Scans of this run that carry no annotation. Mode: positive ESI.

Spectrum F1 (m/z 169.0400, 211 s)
Top (over 60%): [140.9951]
High (25 to 60%): [151.9838]
Mid (5 to 25%): [126.1132 142.0266 151.0397]
Low (up to 5%): [109.0840 125.0981 127.1330 137.0098 152.9919]

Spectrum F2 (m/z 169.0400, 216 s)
Top (over 60%): [141.0267]
High (25 to 60%): [152.0212]
Mid (5 to 25%): [125.1249 126.0595 142.0588 151.0749]
Low (up to 5%): [98.0645 127.1272 133.0737 137.0886]

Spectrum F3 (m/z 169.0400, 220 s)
Top (over 60%): [141.0191]
High (25 to 60%): [151.0732 152.0272]
Mid (5 to 25%): [109.1196 125.0644 126.0353 127.0180 137.0034]
Low (up to 5%): [133.0953 142.0302]

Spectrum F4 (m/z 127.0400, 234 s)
Top (over 60%): [99.0782 109.0508]
Mid (5 to 25%): [71.0923 83.0510 85.0760 95.0559 108.0665]
Low (up to 5%): [57.0090 84.0751 97.0215]

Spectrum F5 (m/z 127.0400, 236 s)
Top (over 60%): [99.0861 109.0501]
Mid (5 to 25%): [71.0301 83.0428 85.0142 95.0265 108.1312]
Low (up to 5%): [82.0759 98.1349 100.0784]

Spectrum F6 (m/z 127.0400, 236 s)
Top (over 60%): [99.0886 109.0636]
Mid (5 to 25%): [71.0267 81.0907 82.0830 83.0758 95.1007 97.1295 108.0631]
Low (up to 5%): [100.1135]

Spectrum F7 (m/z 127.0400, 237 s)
Top (over 60%): [99.0577 109.1116]
Mid (5 to 25%): [71.0649 95.0536 97.0424 108.0923]
Low (up to 5%): [82.0708 110.1275 111.1186]

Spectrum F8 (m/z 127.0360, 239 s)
Top (over 60%): [99.0953 109.1152]
Mid (5 to 25%): [81.0858 83.0961 85.0825 95.0515]
Low (up to 5%): [55.0841 100.0322 108.1402 110.1038]

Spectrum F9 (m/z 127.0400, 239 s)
Top (over 60%): [99.0482 109.0668]
Mid (5 to 25%): [71.0315 81.0312 83.0531 85.0825 95.0256 108.1325]
Low (up to 5%): [69.0941 82.1147]

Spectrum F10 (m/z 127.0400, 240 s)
Top (over 60%): [99.0771 109.0762]
Mid (5 to 25%): [71.0891 81.0307 83.1013 85.0796 95.0470 97.1294 108.1452]
Low (up to 5%): [57.0261]

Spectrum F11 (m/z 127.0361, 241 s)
Top (over 60%): [99.0519 109.0655]
Mid (5 to 25%): [71.0248 81.1109 82.0504 83.0454 85.1128 95.0744 97.0434 108.0475]

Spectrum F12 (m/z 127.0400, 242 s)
Top (over 60%): [99.1048 109.0820]
Mid (5 to 25%): [71.0860 81.0856 82.0674 108.1288]
Low (up to 5%): [57.0718 95.1270 98.0795 100.1074]

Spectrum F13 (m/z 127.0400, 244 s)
Top (over 60%): [99.0717 109.0961]
Mid (5 to 25%): [71.0431 81.0873 83.0727 85.0267 95.0779 108.1048]
Low (up to 5%): [55.0270 97.0478]

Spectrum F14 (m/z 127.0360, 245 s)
Top (over 60%): [99.0599 109.1001]
Mid (5 to 25%): [71.0675 81.1062 83.1146 95.1163 97.0178 100.1313]
Low (up to 5%): [57.0532 82.0948]

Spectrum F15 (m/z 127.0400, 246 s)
Top (over 60%): [99.0925 109.1030]
Mid (5 to 25%): [81.0940 85.1161 95.0399 108.1482]
Low (up to 5%): [69.1010]

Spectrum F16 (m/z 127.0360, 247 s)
Top (over 60%): [99.0578 109.0449]
Mid (5 to 25%): [71.0512 81.0453 83.0294 85.0513 95.0154]
Low (up to 5%): [57.0055 97.0259 98.1229]

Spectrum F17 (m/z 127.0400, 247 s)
Top (over 60%): [99.0237 109.0545]
Mid (5 to 25%): [82.0291 83.0309 85.0828 95.1158 97.0519]
Low (up to 5%): [67.0776 98.0822 110.0569]

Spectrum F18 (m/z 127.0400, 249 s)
Top (over 60%): [99.0655 109.0662]
Mid (5 to 25%): [71.0400 85.0750 95.1315 97.0146 108.0644]
Low (up to 5%): [67.0272 98.0470 110.1322]

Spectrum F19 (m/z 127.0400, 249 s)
Top (over 60%): [99.0808 109.0920]
Mid (5 to 25%): [82.0866 83.0851 85.0825 95.1170 100.0526]
Low (up to 5%): [55.0806 97.1259 108.0796]

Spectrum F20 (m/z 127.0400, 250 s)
Top (over 60%): [99.0915 109.0843]
Mid (5 to 25%): [81.1069 83.0664 85.0779 95.1210 97.1306]
Low (up to 5%): [82.0886 100.1113 111.1339]

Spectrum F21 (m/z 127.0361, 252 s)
Top (over 60%): [99.0807 109.0671]
Mid (5 to 25%): [71.0357 81.0476 83.0986 85.1148 95.0690]
Low (up to 5%): [57.0360 98.1201 108.0468]

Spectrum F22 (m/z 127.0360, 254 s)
Top (over 60%): [99.0734 109.0507]
Mid (5 to 25%): [71.0621 81.0693 85.0180 95.0171 97.1147 108.1082]
Low (up to 5%): [82.1143 100.0353]

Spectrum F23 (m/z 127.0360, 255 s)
Top (over 60%): [99.0826 109.1033]
Mid (5 to 25%): [71.1044 81.0923 108.0828]
Low (up to 5%): [53.0816 82.1154 100.1117 110.0232]

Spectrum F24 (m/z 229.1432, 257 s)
Top (over 60%): [211.1407]
High (25 to 60%): [129.1003 147.0523]
Mid (5 to 25%): [111.0622 141.1249 142.1161 193.1045]
Low (up to 5%): [184.9655 201.1620 211.8920]

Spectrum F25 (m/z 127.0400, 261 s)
Top (over 60%): [99.0408 109.0408]
Mid (5 to 25%): [57.0620 71.0801 81.0505 85.1124 95.0918 97.1029]
Low (up to 5%): [82.0159 100.1356]

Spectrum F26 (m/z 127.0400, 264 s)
Top (over 60%): [99.0821 109.0586]
Mid (5 to 25%): [71.0438 81.0385 83.0905]
Low (up to 5%): [57.0579 84.0708 97.1137 98.0568 108.1194]

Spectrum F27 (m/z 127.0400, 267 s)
Top (over 60%): [99.1098 109.1029]
Mid (5 to 25%): [57.0364 71.0835 81.0918 83.0635 85.0457 95.0897]
Low (up to 5%): [82.1178 84.0620]

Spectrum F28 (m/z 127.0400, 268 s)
Top (over 60%): [99.0765 109.0787]
Mid (5 to 25%): [71.0729 81.0652 95.0203]
Low (up to 5%): [54.9013 69.0443 110.1409]

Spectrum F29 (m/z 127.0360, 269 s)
Top (over 60%): [99.0733 109.0831]
Mid (5 to 25%): [71.0531 83.0898 85.0953 95.0257 97.1216 108.1235]
Low (up to 5%): [57.0287 82.0735]

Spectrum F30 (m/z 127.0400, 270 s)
Top (over 60%): [99.0632 109.0660]
Mid (5 to 25%): [57.0801 71.0634 81.0875 83.0875 85.1076 95.1196]
Low (up to 5%): [98.0533 110.1027]

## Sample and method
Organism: Homo sapiens
Instrument: LTQ Orbitrap Velos (Thermo Scientific)
Sample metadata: material: maternal plasma
Project: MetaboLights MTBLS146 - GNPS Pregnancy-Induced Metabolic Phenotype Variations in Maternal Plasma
